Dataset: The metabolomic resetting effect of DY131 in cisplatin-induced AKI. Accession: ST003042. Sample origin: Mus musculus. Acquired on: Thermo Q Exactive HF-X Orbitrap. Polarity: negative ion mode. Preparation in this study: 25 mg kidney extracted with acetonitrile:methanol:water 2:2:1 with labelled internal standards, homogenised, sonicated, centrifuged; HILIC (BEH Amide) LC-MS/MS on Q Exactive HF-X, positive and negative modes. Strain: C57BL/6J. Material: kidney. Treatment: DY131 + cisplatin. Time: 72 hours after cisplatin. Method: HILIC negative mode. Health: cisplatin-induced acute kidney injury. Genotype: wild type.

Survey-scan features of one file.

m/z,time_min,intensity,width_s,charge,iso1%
132.867,5.52,2.7e4,8,-,-
173.081,5.52,2.4e4,7,-,-
109.051,5.55,1.6e5,3,-,-
283.068,5.55,1.3e5,4,-,-
102.018,5.55,6.0e4,9,-,-
166.050,5.55,4.4e4,15,-,-
167.118,5.55,4.0e4,5,-,-
92.024,5.55,3.1e4,8,-,-
126.030,5.57,4.6e4,6,-,-
178.050,5.58,7.5e4,50,-,-
392.879,5.60,1.2e5,8,-,-
204.936,5.60,9.8e4,6,-,-
508.886,5.60,9.8e4,5,-,-
314.980,5.60,7.1e4,9,-,-
588.832,5.62,2.4e5,5,-,-
786.786,5.62,1.9e5,5,-,-
604.865,5.62,1.3e5,5,-,-
884.759,5.62,1.3e5,5,-,-
132.945,5.62,1.2e5,5,-,-
187.000,5.62,1.1e5,4,-,-
73.028,5.62,5.8e4,21,-,-
282.251,5.62,3.9e4,17,-,-
410.908,5.63,1.6e5,5,-,-
590.830,5.63,1.4e5,5,-,-
143.969,5.63,1.3e5,5,-,-
312.932,5.63,1.2e5,5,-,-
490.857,5.63,1.1e5,5,-,-
221.984,5.63,4.5e4,6,-,-
137.995,5.65,1.4e5,5,-,-
238.993,5.65,5.3e4,8,-,-
179.037,5.66,1.2e5,9,-,-
294.902,5.66,1.0e5,10,-,-
226.119,5.66,8.1e4,10,-,-
129.055,5.66,7.8e4,31,-,-
137.023,5.66,4.8e4,18,-,-
109.051,5.68,1.3e5,4,-,-
218.006,5.68,5.6e4,15,-,-
147.029,5.68,4.4e4,9,-,-
146.023,5.68,4.2e4,29,-,-
206.154,5.68,3.8e4,29,-,-
